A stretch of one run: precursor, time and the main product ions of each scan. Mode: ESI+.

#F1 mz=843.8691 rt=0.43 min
843.8671	100
602.9128	23
372.0643	8
528.8712	5
542.8893	5
728.8061	4
693.9669	4
256.8215	3
603.9130	3
203.0541	3

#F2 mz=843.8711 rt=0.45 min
843.8680	100
602.9137	21
528.8732	6
693.9763	5
372.0659	5
603.9100	5
203.0504	3
542.8942	3
728.8024	2
715.9608	2

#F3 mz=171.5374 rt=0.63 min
128.0453	100
111.0407	28
98.0480	21
81.0447	6
129.0464	6
165.0087	5

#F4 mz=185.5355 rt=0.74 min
126.0119	100
125.0047	38
126.0897	32
112.0201	24
98.0602	23
140.0398	18
100.0079	16
98.0188	14
98.9986	13
140.9980	11

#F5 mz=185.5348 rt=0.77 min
126.0103	100
126.0901	54
125.0033	41
98.0588	27
126.0337	19
140.0146	19
99.0023	18
100.0081	12
144.0227	10
140.0398	8

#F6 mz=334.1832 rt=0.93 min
316.1766	100
262.1405	69
166.1217	65
196.1343	39
154.1237	31
317.1736	21
298.1645	20
220.1289	14
95.0847	13
280.1423	13

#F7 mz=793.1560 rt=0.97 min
172.1324	100
154.1220	29
173.1355	13
137.0952	5
155.1238	3
155.1088	2

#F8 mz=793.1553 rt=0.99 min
172.1324	100
154.1213	29
173.1346	11
137.0957	5

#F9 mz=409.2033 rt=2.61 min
391.1944	100
409.2024	48
392.1933	11
231.0548	6
335.0443	5
230.0520	4
101.0693	4
230.0250	4
248.0656	4

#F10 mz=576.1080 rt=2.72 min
239.0099	100
240.0132	15
396.0436	15
221.0010	9
365.0212	8
396.0078	6
213.0291	6
251.9749	6
195.0192	5
184.0318	5

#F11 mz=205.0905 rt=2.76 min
163.0272	100
181.0391	99
145.0148	58
189.0414	57
100.9896	33
137.0113	26
119.0025	23
161.0663	23
149.0116	14
98.9767	10

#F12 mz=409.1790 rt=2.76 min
407.1904	100
349.1826	34
409.1825	12
350.1866	5

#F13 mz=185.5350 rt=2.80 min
125.0033	100
126.0101	20
156.0218	16
140.9988	12
142.0068	7
152.0167	5
127.0001	4
182.0243	4
128.0066	4
97.9916	2

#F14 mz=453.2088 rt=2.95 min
451.2141	100
393.2086	41
394.2108	8
395.2087	3

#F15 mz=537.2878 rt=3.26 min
479.2433	100
537.2858	98
480.2452	20
369.0562	7
369.9132	6
175.0859	6
110.0661	5

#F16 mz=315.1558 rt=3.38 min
207.0530	100
251.0794	94
233.0697	59
277.0950	50
189.0403	37
163.0269	32
181.0346	30
315.1548	25
145.0128	17
225.0614	11

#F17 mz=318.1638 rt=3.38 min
207.0520	100
251.0780	70
163.0285	53
277.0994	51
252.0837	49
145.0157	31
262.1380	31
181.0382	27
233.0690	25
281.0883	22

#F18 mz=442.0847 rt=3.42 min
239.0112	100
125.9634	48
221.0013	23
240.0137	7
252.9833	6
253.9922	6
126.9654	6
195.0229	4
365.0222	3
224.9888	3

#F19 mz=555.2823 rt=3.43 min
555.2858	100
234.0551	4
204.9787	4

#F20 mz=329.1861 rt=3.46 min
133.0828	100
217.0888	58
89.0577	53
126.0130	51
130.0619	49
110.0678	45
177.1101	43
131.0635	43
159.0909	42
306.1535	40

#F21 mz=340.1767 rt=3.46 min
251.0808	100
207.0538	69
277.0942	64
233.0663	63
189.0424	41
337.6712	33
181.0369	28
208.0632	28
182.0407	24
234.0806	21

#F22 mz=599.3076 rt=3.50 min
599.3068	100
581.2890	3
149.0400	1
582.2739	1

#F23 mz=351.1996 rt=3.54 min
89.0612	100
133.0835	76
188.0679	42
151.0258	34
261.1278	31
89.0424	29
164.0955	27
191.0862	24
189.0876	22
277.0997	21

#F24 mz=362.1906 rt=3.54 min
251.0800	100
207.0533	90
233.0650	71
163.0285	62
89.0599	55
277.0938	52
208.0568	52
339.2213	48
362.1904	47
359.6934	46

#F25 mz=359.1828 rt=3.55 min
251.0799	100
277.0952	53
207.0548	51
233.0671	39
189.0435	29
359.1810	29
181.0384	20
321.1238	18
163.0286	18
252.0812	16

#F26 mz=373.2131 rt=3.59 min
89.0599	100
177.1123	78
133.0838	31
303.1115	29
355.9471	23
247.9277	22
351.9651	22
199.1012	20
229.0703	18
199.9414	17

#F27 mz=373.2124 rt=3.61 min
177.1087	100
133.0818	70
89.0589	67
270.9752	42
193.9782	31
191.0796	25
274.9534	25
261.1308	24
331.9839	24
277.0939	23

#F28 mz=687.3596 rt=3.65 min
687.3600	100
622.0264	3
146.0686	2
167.0194	2
422.0111	1
391.3633	1
623.0349	1
191.0985	1

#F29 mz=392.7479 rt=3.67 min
391.2307	100
89.0605	35
177.1083	33
133.0847	22
87.0425	10
375.2036	7
149.0208	7
329.1768	7
90.0596	7
207.0506	7

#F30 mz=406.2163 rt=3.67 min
251.0797	100
406.2148	93
403.7076	54
277.0929	46
177.1116	39
207.0496	36
189.0419	28
403.2038	27
321.1216	26
133.0826	25

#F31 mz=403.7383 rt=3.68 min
277.0933	100
207.0540	86
251.0776	84
133.0861	44
233.0679	41
321.1222	33
181.0380	31
365.1494	27
225.0645	20
89.0600	20

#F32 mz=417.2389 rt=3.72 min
133.0859	100
89.0605	75
177.1112	59
393.2020	17
287.1488	16
313.2107	16
375.1925	16
133.0547	13
207.0363	12
127.0363	12

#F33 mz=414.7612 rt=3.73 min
133.0853	100
177.1098	91
89.0575	55
331.2085	43
134.0887	23
110.0706	22
331.1690	21
138.0115	21
199.0955	20
217.0884	18

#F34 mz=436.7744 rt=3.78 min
435.2549	100
89.0574	8
177.1091	7
133.0835	7
102.0632	4
435.1665	3
331.1680	2

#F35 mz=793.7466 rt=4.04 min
213.0866	100
284.1247	37
183.1489	36
339.2000	35
514.1781	33
211.1448	27
443.1404	19
231.0615	17
203.0659	16
185.0546	15

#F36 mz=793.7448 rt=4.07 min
213.0858	100
284.1251	47
514.1754	43
183.1476	25
339.1932	20
197.1261	19
443.1385	18
340.2065	16
185.0943	15
211.1433	15

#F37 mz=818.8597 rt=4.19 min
159.0909	100
311.2121	99
339.2065	28
187.0813	25
357.2109	23
329.2224	18
188.0712	16
312.2110	14
130.0682	11
192.0658	10

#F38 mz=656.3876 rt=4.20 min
656.3901	100
195.0442	15
623.0157	15
317.0086	14
419.8651	14

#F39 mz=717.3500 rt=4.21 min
717.3530	100
668.1629	4
715.3844	4
196.0350	4
136.0716	4
223.0603	4
84.0813	3

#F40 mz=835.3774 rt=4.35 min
311.2105	100
223.1060	91
159.0910	62
206.0786	55
187.0857	34
339.2037	26
136.0762	23
348.1573	23
174.0532	22
340.2065	22

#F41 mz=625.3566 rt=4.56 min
622.0283	100
623.0326	29
540.0058	15
477.9894	6
558.0145	5
541.0092	3
393.9690	3
475.9928	3
455.9840	3
415.9699	2

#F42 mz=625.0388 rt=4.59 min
622.0281	100
623.0317	29
540.0059	16
477.9879	6
558.0165	5
475.9945	5
393.9680	4
541.0081	4
413.9775	3
331.9527	2

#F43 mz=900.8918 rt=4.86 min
313.2270	100
159.0910	95
341.2223	79
209.0916	77
192.0644	58
342.2232	24
314.2286	23
187.0857	21
331.1260	18
334.1416	13

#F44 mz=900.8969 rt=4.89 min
313.2273	100
159.0907	88
192.0650	78
209.0909	76
341.2225	59
187.0837	31
342.2268	22
146.0575	17
334.1386	15
314.2248	13

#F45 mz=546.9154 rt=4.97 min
159.0898	100
313.2270	31
192.0649	19
184.0729	18
146.0606	18
120.0430	11
187.0862	11
314.2325	10
130.0625	10
209.0963	9

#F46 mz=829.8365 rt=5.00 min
159.0915	100
313.2281	43
829.8394	42
225.0418	23
341.2224	21
160.0932	13
251.0576	11
163.0827	10
314.2306	10
187.0856	10

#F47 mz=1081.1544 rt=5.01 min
159.0910	100
313.2262	67
341.2219	59
342.2251	20
314.2267	19
130.0656	11
187.0825	10
313.1826	9
810.8724	9
274.0885	8

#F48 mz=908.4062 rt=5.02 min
223.1061	100
341.2222	72
159.0914	54
206.0808	46
313.2252	39
136.0745	19
146.0622	17
187.0863	17
348.1555	16
224.1105	15

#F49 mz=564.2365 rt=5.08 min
159.0907	100
313.2274	23
146.0592	18
187.0858	17
160.0925	13
136.0741	10
206.0818	10
188.0692	9
174.0549	8
132.0784	8

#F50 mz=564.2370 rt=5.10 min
159.0907	100
146.0609	19
313.2243	13
174.0543	13
160.0954	10
187.0857	10
113.0240	9
223.1053	8
170.0594	8
206.0809	8

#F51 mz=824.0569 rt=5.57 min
207.1124	100
120.0797	43
235.1069	28
129.0987	22
159.0923	19
110.0721	19
187.1062	15
187.0679	14
223.1118	12
822.3680	11

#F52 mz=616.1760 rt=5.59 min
616.1776	100
557.1553	40
558.1578	14
559.1616	7
556.1723	5
614.1754	4
555.1743	4
150.9856	4

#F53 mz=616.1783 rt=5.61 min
616.1761	100
557.1606	46
558.1625	29
614.1767	7
555.1512	7
559.1602	4
498.1396	3
317.1527	3
265.1604	3
499.1488	3

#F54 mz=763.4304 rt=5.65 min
184.0721	100
120.0809	24
207.1155	18
185.0773	17
129.1016	9
267.1478	7
159.0940	7
159.0695	7
227.0987	6
136.0715	5

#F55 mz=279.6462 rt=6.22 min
184.0726	100
124.9983	57
216.9781	37
190.9612	33
240.0984	30
136.9299	25
172.9535	19
198.9699	18
104.1056	18
188.9245	12

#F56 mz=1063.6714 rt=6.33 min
520.3391	100
544.3392	96
184.0723	40
1063.6727	29
545.3427	26
521.3424	26
104.1061	18
502.3284	5
546.3450	5
526.3286	5

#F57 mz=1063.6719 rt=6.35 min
520.3390	100
544.3391	96
184.0724	45
545.3423	26
521.3423	25
104.1062	22
1063.6718	20
502.3293	5
542.3215	5
526.3287	5

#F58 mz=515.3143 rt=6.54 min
459.2469	100
104.1065	53
313.2732	32
478.3269	17
146.9806	16
216.9772	10
184.0728	9
460.2504	6
479.3311	5
334.9593	5

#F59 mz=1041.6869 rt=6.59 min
496.3376	100
546.3544	87
184.0719	64
104.1068	40
547.3562	25
518.3206	22
497.3421	21
1041.6925	13
544.3353	13
459.2471	10

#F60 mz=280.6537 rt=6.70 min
184.0714	100
216.9767	53
190.9627	43
104.1071	42
124.9979	41
172.9518	28
228.9784	28
198.9676	22
180.9563	20
112.9898	19

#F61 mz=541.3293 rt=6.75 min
485.2614	100
104.1063	56
339.2882	26
184.0715	25
146.9808	20
504.3412	12
475.2111	9
486.2655	7
216.9780	7
240.0987	5

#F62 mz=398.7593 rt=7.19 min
337.2028	100
184.0717	29
319.1930	22
163.0218	20
355.2130	19
331.2116	15
338.2051	15
357.2326	13
339.2129	13
181.0230	12

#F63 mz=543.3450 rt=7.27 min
487.2768	100
299.0607	59
104.1073	51
341.3025	27
300.0618	19
146.9809	17
184.0719	14
301.0617	10
488.2842	10
281.0515	9

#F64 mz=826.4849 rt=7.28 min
184.0725	100
147.0465	70
191.0714	42
239.0950	30
645.4847	21
189.0934	17
235.0980	17
133.0829	16
146.9807	14
145.0698	14

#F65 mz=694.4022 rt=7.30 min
147.0461	100
239.0935	48
191.0717	42
184.0710	24
145.0658	22
189.0940	20
165.0554	12
235.0993	11
177.1078	9
513.3599	8

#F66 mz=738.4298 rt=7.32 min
184.0714	100
299.0623	13
185.0740	12
147.0470	12
191.0735	10
239.0952	10
184.0439	8
145.0674	7
300.0598	5
186.0746	5

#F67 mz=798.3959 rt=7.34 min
299.0599	100
184.0723	81
300.0624	25
301.0579	14
281.0509	12
133.0840	9
185.0765	6
147.0474	6
177.1144	4
191.0744	3

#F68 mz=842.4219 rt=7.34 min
299.0599	100
300.0605	24
184.0717	21
301.0589	14
281.0482	13
133.0846	10
147.0466	9
177.1106	5
282.0533	4
145.0653	4

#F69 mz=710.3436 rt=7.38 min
299.0588	100
300.0610	29
301.0598	18
184.0704	13
281.0520	11
147.0471	11
133.0856	6
282.0449	5
302.0625	4
145.0663	4

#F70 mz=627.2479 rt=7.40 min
627.2458	100
301.0590	14
624.0309	9
299.0608	5
625.0320	4
147.0480	3
184.0702	3
302.0493	3
165.0914	3
197.0466	3

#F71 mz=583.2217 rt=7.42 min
583.2230	100
184.0599	8
301.0593	7
203.0114	7
302.0623	6
147.0533	5
377.2009	5

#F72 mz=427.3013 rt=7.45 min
427.3005	100
184.0670	16
337.1989	10
124.9979	9
91.0534	7
343.1902	6
185.0055	6
181.0234	6
163.0170	5
216.9771	5

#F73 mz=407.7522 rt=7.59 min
184.0717	100
264.2697	19
163.0130	19
262.2509	15
189.0002	15
124.9977	7
169.0140	7
154.9954	6
183.0284	6
191.0047	6

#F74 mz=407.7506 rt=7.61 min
184.0733	100
163.0162	33
264.2667	24
335.1661	12
187.0052	10
125.0000	10
189.0011	10
181.0279	9
334.1694	8
203.0192	7

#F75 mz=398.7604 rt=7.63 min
337.2049	100
184.0730	25
125.0001	22
163.0159	21
331.2140	21
338.2112	14
319.1941	14
86.0972	11
313.1974	10
339.2238	8

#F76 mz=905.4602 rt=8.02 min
905.4592	100
184.0722	10
147.0465	9
305.9840	3
191.0735	3
148.0484	3
226.0426	2
189.0933	2
145.0677	2
225.0399	2

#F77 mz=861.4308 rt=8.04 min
861.4300	100
184.0719	18
147.0450	10
283.9961	5
191.0743	4
603.5352	4
284.9899	3
268.0000	3
185.0762	3
148.0509	3

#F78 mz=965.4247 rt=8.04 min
965.4243	100
356.0725	10
357.0607	9
355.0724	7
184.0715	7
358.0659	7
147.0443	6
359.0620	3
145.0643	3
287.0121	3

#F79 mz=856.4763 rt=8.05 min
184.0715	100
147.0466	87
355.0675	69
191.0704	37
235.0976	27
145.0670	25
225.0432	24
283.9954	17
189.0910	17
357.0625	16

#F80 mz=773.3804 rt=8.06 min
184.0723	100
773.3789	42
185.0756	8
147.0466	4

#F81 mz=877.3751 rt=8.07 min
877.3744	100
184.0723	32
357.0700	9
356.0693	6
355.0714	5
358.0657	3
305.9802	3
147.0476	3
359.0696	2
185.0748	2

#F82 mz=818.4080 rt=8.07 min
184.0725	100
185.0774	11
818.4091	9
186.0770	4

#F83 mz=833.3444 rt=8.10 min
184.0724	100
833.3472	45
146.9796	12
649.5165	10
651.5323	6
357.0681	6
185.0746	6
773.5107	5
650.5178	5
775.5344	4

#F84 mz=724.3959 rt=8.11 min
542.4915	100
147.0452	97
184.0733	86
666.4820	65
191.0716	32
667.4832	30
543.4948	28
146.9791	21
355.0666	20
189.0925	18

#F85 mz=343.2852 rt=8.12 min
184.0714	100
264.2669	45
124.9971	20
265.2761	8
185.0794	6
137.0789	4
82.0639	4
98.9822	4
86.0600	4

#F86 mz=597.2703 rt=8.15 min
597.2733	100
184.0671	2
148.0488	2
185.0786	2
191.0047	1
189.0019	1
478.3275	1

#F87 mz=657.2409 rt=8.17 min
657.2392	100
184.0721	6
358.0558	3
337.2047	2
339.2155	1
357.0630	1
283.2553	1
355.0791	1
305.0182	1
338.2047	1

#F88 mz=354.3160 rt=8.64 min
184.0719	100
264.2671	40
125.0002	25
265.2787	15
236.2367	9
86.0967	7
185.0768	7
184.0335	6
98.9850	6
256.2645	4

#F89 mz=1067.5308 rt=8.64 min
1067.5295	100
147.0460	17
496.3575	16
191.0741	8
189.0931	7
184.0744	5
148.0481	4
145.0650	4
167.0514	4
299.0593	4

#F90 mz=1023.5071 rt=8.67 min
1023.5041	100
147.0451	14
191.0732	11
235.0979	3
133.0835	3
177.1106	3
148.0437	3
233.1214	3
184.0755	3
262.2561	3

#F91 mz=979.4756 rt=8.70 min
979.4774	100
147.0474	24
191.0737	14
145.0675	10
133.0840	9
184.0723	7
148.0453	7
177.1069	6
149.0476	4
189.0908	4

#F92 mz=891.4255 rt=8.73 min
891.4257	100
147.0463	18
184.0722	8
189.0933	8
191.0723	7
133.0849	5
148.0487	5
192.0730	4
193.0697	4
145.0696	4

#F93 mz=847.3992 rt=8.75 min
184.0727	100
847.3961	60
147.0470	10
191.0762	7
185.0780	6
124.9999	4
149.0432	4
195.0459	3
148.0463	3
165.0580	3

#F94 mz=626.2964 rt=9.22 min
623.0329	100
624.0391	19
541.0074	15
393.9676	5
456.9864	5
542.0127	5
299.0644	5
626.3005	5
395.9654	4
478.9879	4

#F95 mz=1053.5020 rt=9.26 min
1053.4924	100
147.0461	13
191.0710	5
145.0670	5
133.0831	4
239.0953	3
189.0919	3
148.0498	3
149.0467	3
235.0994	3

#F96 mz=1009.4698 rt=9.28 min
1009.4682	100
147.0468	12
191.0719	8
405.9107	4
133.0838	4
206.0533	2
235.0962	2
189.0922	2
177.1044	2
323.1515	2

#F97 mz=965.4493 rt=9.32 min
965.4426	100
147.0473	33
133.0865	13
191.0734	12
189.0978	9
145.0665	8
299.0562	5
149.0439	5
235.1020	5
184.0737	4

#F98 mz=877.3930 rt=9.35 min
877.3929	100
184.0731	99
147.0480	30
305.9769	11
133.0849	11
191.0731	7
145.0658	6
225.0440	5
185.0768	5
189.0907	5

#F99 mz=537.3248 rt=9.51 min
309.1029	100
365.1647	77
253.0403	65
282.2787	46
366.1697	23
421.2299	18
310.1069	17
499.2773	15
283.2818	11
147.1165	9

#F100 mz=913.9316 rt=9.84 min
913.9241	100
147.0462	52
191.0725	38
910.3755	30
911.3756	30
177.1093	21
284.0003	20
305.9833	18
133.0869	17
221.1378	17

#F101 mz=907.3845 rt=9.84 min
907.3803	100
305.9794	70
147.0474	20
133.0863	14
283.0167	9
145.0659	9
306.9789	8
184.0749	7
191.0733	6
189.0858	5

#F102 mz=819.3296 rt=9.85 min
819.3243	100
184.0721	65
185.0741	6
177.1130	4
147.0464	4
355.0761	3
657.3544	2
225.0410	2
191.0682	2
193.0689	2

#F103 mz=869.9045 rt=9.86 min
869.9114	100
147.0488	30
145.0699	18
191.0796	14
177.1129	13
867.3494	12
225.0465	10
184.0774	10
868.3730	9
866.3434	9

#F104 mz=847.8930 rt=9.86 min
847.8945	100
184.0734	56
147.0481	36
133.0844	21
145.0662	18
189.0913	16
177.1114	14
191.0701	13
225.0365	13
148.0475	9

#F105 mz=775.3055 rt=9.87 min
775.3033	100
184.0728	98
385.2710	24
185.0742	11
386.2765	9
392.2860	5
146.9813	4
104.1076	3
145.0682	3
225.0420	2

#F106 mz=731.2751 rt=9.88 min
184.0728	100
731.2813	31
185.0753	6

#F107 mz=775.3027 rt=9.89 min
184.0715	100
775.3046	39
385.2708	24
185.0726	7
392.2964	6
386.2697	5
133.0974	4
147.0483	4
191.0733	3
390.2765	3

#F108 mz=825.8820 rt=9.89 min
184.0727	100
825.8807	65
147.0454	26
133.0863	18
145.0684	13
191.0732	10
89.0624	8
823.3206	6
305.9835	6
235.1034	6

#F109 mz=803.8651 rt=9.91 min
184.0714	100
803.8644	16
147.0459	14
623.5024	9
621.4821	8
146.9798	7
225.0415	6
185.0770	6
747.4866	6
189.0944	6

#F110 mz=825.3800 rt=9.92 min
184.0726	100
825.3801	51
147.0488	32
191.0726	19
189.0968	15
145.0673	12
239.0968	12
235.0977	12
188.1022	9
185.0750	9

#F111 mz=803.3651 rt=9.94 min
184.0727	100
146.9812	22
803.3611	21
147.0470	9
623.4929	8
621.4861	8
133.0860	6
191.0743	6
747.4875	5
622.4780	5

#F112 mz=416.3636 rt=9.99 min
151.0746	100
191.1057	24
150.0662	19
416.3628	16
177.0898	12
152.0801	10
192.1108	5
164.0829	4
123.0789	4
205.1187	3

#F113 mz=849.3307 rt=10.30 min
849.3240	100
145.0664	20
147.0448	17
225.0425	11
184.0740	10
191.0721	10
189.0922	9
299.0521	7
165.0546	7
195.0489	7

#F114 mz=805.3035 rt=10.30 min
184.0711	100
805.2972	61
146.9799	8
625.5178	6
147.0470	6
191.0706	5
185.0770	4
145.0519	3
623.4984	2
189.0965	2

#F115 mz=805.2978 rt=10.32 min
184.0713	100
805.2886	67
146.9797	8
147.0438	8
185.0773	7
191.0703	6
145.0611	6
601.5256	6
185.0610	5
189.0909	4

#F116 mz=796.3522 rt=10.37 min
184.0713	100
796.3558	17
185.0776	14
147.0464	11
145.0659	9
225.0356	8
186.0748	8
189.0931	7
794.0333	7
653.5438	6

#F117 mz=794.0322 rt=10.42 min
184.0721	100
185.0827	11
649.5073	11
437.2272	9
107.0906	7
164.0063	7
650.5175	6
120.9661	6
650.4815	6
651.5278	6

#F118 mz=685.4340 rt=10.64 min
685.4437	100
129.1050	1
124.9695	1

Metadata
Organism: Homo sapiens
MS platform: maXis
Material: plasma
Study: S aureus infection biomarkers
